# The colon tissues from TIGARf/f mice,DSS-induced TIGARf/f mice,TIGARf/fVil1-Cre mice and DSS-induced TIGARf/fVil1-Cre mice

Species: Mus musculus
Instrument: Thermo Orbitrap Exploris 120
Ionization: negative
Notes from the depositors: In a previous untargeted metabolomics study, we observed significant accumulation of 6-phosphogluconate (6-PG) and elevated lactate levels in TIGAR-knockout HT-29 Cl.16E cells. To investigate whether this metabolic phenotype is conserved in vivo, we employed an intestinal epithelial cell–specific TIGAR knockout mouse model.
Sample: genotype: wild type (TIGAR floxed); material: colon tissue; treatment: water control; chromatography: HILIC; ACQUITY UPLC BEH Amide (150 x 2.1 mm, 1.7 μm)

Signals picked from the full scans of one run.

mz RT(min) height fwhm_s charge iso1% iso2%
192.1155 1.40 1.4e5 1 - - -
129.0193 1.40 1.4e5 1 - - -
789.5589 1.40 1.3e5 1 - - -
740.4931 1.40 1.2e5 3 - - -
89.7249 1.40 1.2e5 1 - - -
847.5115 1.40 1.1e5 2 - - -
759.5168 1.41 8.9e5 2 1 57 -
539.1855 1.41 5.4e5 2 1 22 -
733.5023 1.41 3.8e5 2 1 50 -
451.1646 1.41 3.8e5 2 - - -
274.0833 1.41 3.6e5 1 - - -
757.5008 1.41 2.8e5 2 - - -
460.1558 1.41 2.6e5 2 - - -
843.5347 1.41 2.3e5 1 - - -
977.2125 1.41 1.9e5 1 1 86 -
691.3440 1.41 1.9e5 1 - - -
889.5220 1.41 1.9e5 1 1 54 -
72.9931 1.41 1.8e5 6 - - -
867.5333 1.41 1.7e5 1 - - -
533.1677 1.41 1.5e5 3 - - -
473.1559 1.41 1.5e5 1 - - -
427.3214 1.41 1.5e5 2 - - -
116.0353 1.41 7.8e5 1 - - -
775.5480 1.41 2.3e5 4 - - -
469.0290 1.41 1.8e5 5 - - -
621.1884 1.41 1.7e5 1 - - -
305.0231 1.42 7.9e5 7 - - -
223.0200 1.42 6.2e5 7 - - -
612.3176 1.42 5.5e5 2 1 39 -
387.0256 1.42 5.5e5 6 - - -
381.0088 1.42 3.5e5 5 - - -
95.0251 1.42 3.1e5 1 - - -
382.2746 1.42 3.1e5 1 - - -
256.0287 1.42 3.0e5 2 - - -
774.5380 1.42 2.2e5 3 - - -
164.0214 1.42 1.3e5 5 - - -
297.1345 1.42 3.0e5 1 - - -
225.9945 1.42 2.2e5 40 - - -
463.0120 1.42 2.1e5 3 - - -
307.9977 1.42 1.5e5 7 - - -
189.0670 1.42 1.1e5 1 - - -
283.0284 1.43 2.0e5 6 - - -
119.9939 1.43 1.6e5 5 - - -
390.0001 1.43 1.3e5 6 - - -
143.9915 1.43 9.7e5 66 - - -
119.9470 1.43 4.8e5 7 - - -
498.3547 1.43 3.6e5 32 1 28 -
172.9579 1.43 3.3e5 2 - - -
154.9474 1.43 2.4e5 2 - - -
668.4017 1.43 2.3e5 2 1 37 -
488.2361 1.43 2.2e5 1 - - -
232.9246 1.43 2.0e5 2 - - -
276.9438 1.43 1.6e5 2 - - -
358.9456 1.43 1.6e5 2 - - -
336.9097 1.43 1.5e5 2 - - -
254.9609 1.43 1.4e5 2 - - -
372.1841 1.43 1.3e5 1 - - -
314.9281 1.43 1.3e5 2 - - -
648.4116 1.43 1.3e5 2 - - -
254.1479 1.43 1.2e5 5 - - -
665.4271 1.44 3.6e5 2 1 48 -
224.0564 1.44 1.2e5 10 - - -
180.0163 1.44 8.9e5 5 1 6 -
232.0252 1.44 2.7e5 6 - - -
236.9920 1.44 1.8e5 7 - - -
110.9580 1.44 1.3e5 2 - - -
326.0507 1.45 7.1e5 3 1 12 -
598.4186 1.45 5.4e5 3 1 30 -
451.1203 1.45 2.7e5 3 1 18 -
299.0315 1.45 2.3e5 3 - - -
399.0618 1.45 1.6e5 2 - - -
427.0608 1.45 1.2e5 2 - - -
110.9758 1.46 9.9e5 3 - - -
405.0788 1.46 3.9e5 3 1 19 -
229.0618 1.46 1.5e5 3 - - -
505.1351 1.46 1.5e5 2 - - -
487.0822 1.46 1.4e5 2 - - -
242.0701 1.46 1.3e5 2 - - -
237.0619 1.46 1.9e5 3 - - -
595.4442 1.46 2.3e5 3 1 40 -
85.0043 1.47 9.7e5 3 - - -
225.1107 1.47 1.5e5 5 - - -
173.0091 1.48 1.6e5 3 - - -
321.0342 1.48 1.3e5 3 - - -
302.0265 1.48 2.1e5 3 - - -
351.2323 1.48 1.4e5 46 - - -
227.0746 1.48 1.3e5 2 - - -
99.0088 1.49 1.5e5 5 - - -
785.1722 1.51 2.2e5 11 1 44 -
173.8823 1.51 2.1e5 7 - - -
177.0557 1.51 1.2e5 1 - - -
175.0512 1.51 2.2e5 3 - - -
656.8314 1.51 2.0e5 4 - - -
858.7340 1.51 1.3e5 3 - - -
486.8760 1.52 5.6e5 4 - - -
502.8500 1.52 5.3e5 3 - - -
152.9114 1.52 3.7e5 4 - - -
672.8057 1.52 3.3e5 3 - - -
240.9021 1.52 2.9e5 3 - - -
240.9249 1.52 2.9e5 5 - - -
688.7794 1.52 2.6e5 3 - - -
226.8693 1.52 2.2e5 3 - - -
480.8590 1.52 1.3e5 3 - - -
741.8091 1.52 1.2e5 3 - - -
401.8983 1.52 8.8e5 3 - - -
171.8853 1.52 6.6e5 7 - - -
316.9211 1.52 5.9e5 3 - - -
222.8742 1.52 5.1e5 3 - - -
417.8722 1.52 4.8e5 4 - - -
197.9064 1.52 4.8e5 4 - - -
587.8277 1.52 4.8e5 3 - - -
224.8711 1.52 4.7e5 3 - - -
571.8538 1.52 4.1e5 4 - - -
518.8240 1.52 2.6e5 3 - - -
151.0262 1.52 2.6e5 4 - - -
603.8014 1.52 2.4e5 3 - - -
199.9018 1.52 2.0e5 4 - - -
773.7569 1.52 1.8e5 3 - - -
241.9226 1.52 1.7e5 3 - - -
832.4947 1.52 1.6e5 5 1 52 -
332.8952 1.52 1.5e5 4 - - -
162.9399 1.52 1.4e5 6 - - -
106.9185 1.52 1.3e5 3 - - -
842.7601 1.52 1.3e5 3 - - -
249.8921 1.53 4.5e5 4 - - -
745.5012 1.53 3.9e5 16 1 50 -
749.5245 1.53 3.4e5 15 - - -
161.9136 1.53 3.4e5 3 - - -
757.7827 1.53 2.2e5 3 - - -
134.8947 1.53 2.0e5 3 - - -
206.9746 1.53 1.8e5 5 - - -
433.8461 1.53 1.3e5 3 - - -
251.8900 1.53 1.1e5 3 - - -
193.0367 1.53 5.7e5 4 - - -
156.9634 1.54 4.8e5 3 - - -
348.2749 1.55 8.4e5 5 1 20 -
193.0907 1.55 1.3e5 6 - - -
374.8793 1.55 1.3e5 8 - - -
204.9812 1.55 3.0e5 6 - - -
433.3452 1.56 1.9e5 4 1 27 -
129.0921 1.57 2.0e5 4 - - -
199.1339 1.57 1.6e5 7 - - -
285.2072 1.57 2.1e5 5 - - -
231.0411 1.58 2.5e5 10 - - -
116.0353 1.59 2.5e5 7 - - -
289.0831 1.59 2.2e5 3 - - -
165.0054 1.59 1.5e5 3 - - -
171.0121 1.60 4.2e5 3 - - -
283.1187 1.60 4.0e5 16 1 22 -
153.9816 1.60 2.5e5 3 - - -
163.0612 1.60 1.4e5 10 - - -
115.0765 1.60 1.1e5 2 - - -
297.1344 1.61 5.0e5 4 - - -
255.1238 1.61 1.9e5 7 - - -
719.4866 1.62 1.2e5 10 - - -
353.2302 1.63 1.9e5 5 - - -
789.5070 1.63 2.7e5 12 1 49 -
228.0449 1.63 1.6e5 3 - - -
271.2279 1.63 9.5e5 6 1 16 -
829.5212 1.63 2.5e5 15 1 49 -
269.1312 1.63 1.9e5 2 - - -
189.0669 1.64 5.4e5 3 1 13 -
211.0361 1.64 3.0e5 5 - - -
206.0108 1.64 1.8e5 6 - - -
124.0016 1.65 2.1e5 38 - - -
315.2541 1.65 1.1e5 8 - - -
171.0564 1.65 4.5e5 4 1 14 -
765.5056 1.66 2.5e5 14 1 57 -
246.0409 1.66 1.3e5 5 - - -
351.1332 1.66 1.2e5 2 - - -
255.0524 1.66 1.2e5 6 - - -
307.0936 1.67 9.1e5 3 1 17 -
87.0087 1.67 8.7e5 8 - - -
378.1529 1.67 5.6e5 2 1 23 -
336.0838 1.67 3.3e5 8 - - -
220.1467 1.67 2.1e5 2 - - -
204.0779 1.67 1.8e5 9 - - -
539.1855 1.67 1.2e5 2 - - -
457.1820 1.67 2.9e5 2 1 25 -
807.5179 1.67 1.8e5 12 1 54 -
402.9995 1.67 1.3e5 29 - - -
391.1527 1.67 1.2e5 2 - - -
480.9845 1.67 1.2e5 36 - - -
333.2072 1.69 2.6e5 3 1 25 -
376.0758 1.69 1.2e5 5 - - -
351.2172 1.69 3.9e5 3 1 22 -
95.0251 1.69 2.3e5 3 - - -
239.0310 1.70 3.0e5 2 - - -
373.1012 1.70 1.5e5 5 - - -
323.0763 1.70 1.4e5 2 - - -
299.2592 1.70 3.0e5 2 - - -
463.0119 1.70 2.0e5 48 - - -
783.5174 1.71 2.0e5 9 - - -
381.0087 1.71 3.4e5 66 - - -
213.9942 1.72 1.2e5 6 - - -
201.9430 1.72 7.2e5 22 - - -
157.9532 1.72 2.3e5 23 - - -
184.9277 1.72 2.1e5 5 - - -
229.0619 1.72 1.7e5 7 - - -
407.2563 1.73 2.6e5 8 1 24 -
197.0795 1.73 1.4e5 2 - - -
115.0765 1.74 4.8e5 2 - - -
137.0105 1.75 1.3e5 3 - - -
239.1653 1.75 1.5e5 6 - - -
112.9856 1.76 5.8e5 5 - - -
165.8374 1.76 1.4e5 45 - - -
354.2435 1.77 1.5e5 7 - - -
185.1183 1.77 1.9e5 5 - - -
271.2279 1.79 6.3e5 2 1 17 -
229.9299 1.79 2.1e5 39 - - -
205.0618 1.79 1.1e5 4 - - -
118.9696 1.79 1.1e5 32 - - -
351.2171 1.79 3.1e5 2 - - -
333.2072 1.79 1.8e5 3 - - -
240.0151 1.79 1.4e5 3 - - -
228.0779 1.80 1.3e5 8 - - -
758.5346 1.80 1.3e5 5 - - -
200.9451 1.81 1.2e5 8 - - -
297.1345 1.82 2.1e5 3 - - -
675.1329 1.83 1.6e5 8 - - -
439.3173 1.83 1.5e5 31 - - -
210.1580 1.83 1.4e5 7 - - -
254.1480 1.83 1.4e5 7 - - -
305.0780 1.84 3.7e5 12 - - -
414.2128 1.84 3.0e5 7 - - -
209.1547 1.85 9.8e5 7 - - -
335.1477 1.85 2.4e5 7 - - -
253.1445 1.85 7.7e5 8 - - -
146.8634 1.85 1.3e5 47 - - -
561.3127 1.85 1.1e5 5 - - -
119.9470 1.86 5.0e5 9 - - -
348.2750 1.86 2.6e5 3 - - -
125.0357 1.87 2.0e5 7 - - -
233.0932 1.89 2.7e5 4 - - -
177.0921 1.89 6.9e5 5 1 12 -
259.0952 1.89 2.1e5 5 - - -
270.2075 1.89 1.9e5 2 - - -
171.1027 1.89 8.1e5 3 1 10 -
211.9194 1.89 1.2e5 21 - - -
435.3589 1.90 1.4e5 64 - - -
190.8592 1.91 2.4e5 58 - - -
271.9405 1.91 3.2e5 47 - - -
399.9795 1.92 1.2e5 35 - - -
99.0085 1.93 1.5e5 2 - - -
119.9470 1.94 4.6e5 2 - - -
786.5071 1.94 4.3e5 26 1 49 -
605.3391 1.95 1.2e5 7 - - -
409.1096 1.95 1.2e5 8 - - -
167.9795 1.96 5.8e5 3 - - -
83.0251 1.96 1.1e5 9 - - -
161.0455 1.96 1.7e5 4 - - -
183.0066 1.97 2.9e5 5 - - -
207.0510 1.97 9.6e5 4 1 7 -
112.9856 1.97 6.2e5 5 - - -
99.0088 1.97 2.8e5 4 - - -
263.9684 1.97 2.7e5 4 - - -
763.5106 1.97 2.1e5 23 - - -
185.0036 1.97 1.2e5 4 - - -
147.0299 1.98 6.6e5 5 - - -
85.0295 1.98 3.8e5 5 - - -
262.9706 1.98 2.1e5 4 - - -
231.0968 1.98 3.3e5 11 - - -
122.9758 1.98 4.7e5 3 - - -
398.9815 1.99 1.5e5 37 - - -
213.1496 1.99 1.4e5 7 - - -
762.5063 2.00 4.1e5 27 - - -
788.5205 2.00 1.7e5 20 - - -
119.9471 2.02 4.2e5 12 - - -
741.5281 2.02 3.1e5 28 - - -
245.0568 2.02 1.8e5 6 - - -
121.9719 2.03 8.2e5 2 - - -
764.5226 2.04 3.0e5 31 - - -
316.9789 2.04 2.2e5 38 - - -
649.3653 2.04 1.3e5 7 - - -
496.3835 2.05 1.3e5 89 - - -
210.9310 2.06 1.2e5 9 - - -
765.5268 2.06 1.4e5 18 - - -
738.5079 2.07 2.4e5 29 - - -
119.9704 2.08 3.6e5 4 - - -
144.8664 2.09 1.9e5 48 - - -
215.1652 2.09 1.6e5 7 - - -
459.8865 2.09 1.2e5 12 - - -
790.5404 2.09 1.6e5 19 - - -
101.0244 2.10 4.8e5 2 - - -
739.5113 2.10 1.3e5 17 - - -
740.5235 2.11 6.7e5 34 - - -
85.0295 2.11 4.2e5 4 - - -
89.0244 2.12 5.0e5 5 - - -
183.0066 2.12 4.6e5 3 - - -
263.9685 2.12 4.5e5 4 - - -
262.9706 2.12 3.0e5 3 - - -
189.0669 2.12 1.9e5 6 - - -
185.0036 2.12 1.6e5 3 - - -
264.9660 2.12 1.1e5 3 - - -
101.0244 2.12 6.8e5 3 - - -
111.0088 2.12 5.1e5 3 - - -
83.0138 2.12 2.2e5 4 - - -
87.0088 2.12 1.9e5 5 - - -
99.0087 2.13 7.7e5 3 - - -
201.9791 2.13 2.5e5 11 - - -
75.0088 2.13 5.1e5 4 - - -
71.0138 2.13 3.3e5 4 - - -
268.9644 2.13 2.5e5 3 - - -
164.9863 2.13 2.2e5 3 - - -
119.0350 2.13 1.5e5 4 - - -
158.0611 2.14 4.4e5 15 - - -
219.8753 2.14 2.1e5 20 - - -
374.9086 2.14 1.3e5 8 - - -
221.0819 2.15 3.6e5 7 - - -
120.9731 2.15 2.3e5 9 - - -
177.9347 2.15 1.7e5 6 - - -
279.0292 2.15 3.1e5 6 - - -
301.8871 2.15 2.4e5 10 - - -
283.9144 2.15 2.0e5 10 - - -
163.8403 2.15 1.6e5 47 - - -
289.9313 2.15 1.5e5 10 - - -
120.9755 2.15 4.6e5 10 - - -
89.9655 2.15 2.7e5 11 - - -
296.0823 2.16 3.5e5 4 - - -
277.9653 2.16 2.9e5 10 - - -
262.9414 2.18 5.7e5 9 - - -
111.0236 2.18 4.6e5 3 - - -
199.9877 2.19 2.2e5 79 - - -
902.6929 2.19 1.2e5 10 1 70 -
309.9616 2.19 3.5e5 5 - - -
249.8920 2.19 3.4e5 15 - - -
266.9155 2.19 3.4e5 10 - - -
226.8694 2.19 2.5e5 27 - - -
152.9114 2.19 2.3e5 16 - - -
351.0116 2.19 1.8e5 5 - - -
142.9297 2.19 1.3e5 3 - - -
204.8813 2.19 1.3e5 23 - - -
280.9401 2.19 1.2e5 9 - - -
289.9565 2.20 1.5e5 4 - - -
189.9237 2.20 1.4e5 3 - - -
217.8782 2.20 4.9e5 62 - - -
253.9853 2.20 3.4e5 4 - - -
228.9536 2.20 1.3e5 50 - - -
285.2071 2.20 1.1e5 2 - - -
195.9976 2.21 7.8e5 5 - - -
287.9796 2.21 3.8e5 4 - - -
144.0455 2.21 3.7e5 17 - - -
246.8949 2.21 3.1e5 16 - - -
112.0171 2.21 2.2e5 3 - - -
270.9644 2.21 1.9e5 4 - - -
199.9018 2.21 1.7e5 14 - - -
247.8991 2.21 1.3e5 14 - - -
275.9604 2.21 2.3e5 4 - - -
288.9772 2.21 1.9e5 5 - - -
253.0316 2.21 1.7e5 5 - - -
243.8831 2.21 1.6e5 16 - - -
277.9572 2.21 1.2e5 4 - - -
193.0230 2.22 9.2e5 5 - - -
226.9608 2.22 3.9e5 4 - - -
192.8563 2.22 1.8e5 56 - - -
390.9665 2.22 1.5e5 4 - - -
314.9577 2.22 1.4e5 5 - - -
296.9714 2.22 1.2e5 5 - - -
286.9820 2.22 4.4e5 5 - - -
227.9583 2.22 2.5e5 4 - - -
168.9787 2.22 1.9e5 5 - - -
157.0870 2.22 1.9e5 5 - - -
292.9758 2.23 3.0e5 5 - - -
308.9639 2.23 2.5e5 5 - - -
294.9726 2.23 1.5e5 5 - - -
161.0356 2.23 1.1e5 14 - - -
245.9686 2.23 1.7e5 48 - - -
129.0558 2.24 3.6e5 14 - - -
317.9765 2.25 2.6e5 102 - - -
242.9203 2.25 1.3e5 23 - - -
712.4915 2.25 1.1e5 22 - - -
72.9931 2.26 4.8e5 1 - - -
149.0608 2.27 7.0e5 8 - - -
220.8730 2.27 1.3e5 49 - - -
231.0639 2.27 2.7e5 5 - - -
278.9332 2.28 2.4e5 39 - - -
280.9318 2.28 1.6e5 28 - - -
304.0940 2.29 4.0e5 35 1 18 -
398.9815 2.29 1.6e5 22 - - -
118.0510 2.29 1.2e5 3 - - -
241.8022 2.31 1.5e5 16 - - -
745.5021 2.32 1.6e5 4 1 43 -
199.0612 2.32 1.7e5 5 - - -
192.8982 2.32 1.3e5 10 - - -
224.8711 2.33 4.5e5 28 - - -
157.9707 2.33 7.9e5 12 - - -
154.9962 2.33 1.4e5 10 - - -
231.9785 2.34 3.7e5 96 - - -
127.9064 2.34 1.9e5 9 - - -
257.9932 2.34 1.5e5 10 - - -
184.9815 2.35 4.2e5 10 - - -
219.9172 2.35 2.2e5 8 - - -
195.9863 2.35 1.4e5 6 - - -
222.9972 2.35 1.2e5 7 - - -
221.9385 2.35 1.6e5 9 - - -
264.1582 2.35 1.5e5 7 - - -
221.0818 2.36 2.3e5 4 - - -
125.9095 2.36 2.0e5 9 - - -
215.9447 2.36 1.8e5 9 - - -
159.8705 2.36 1.4e5 8 - - -
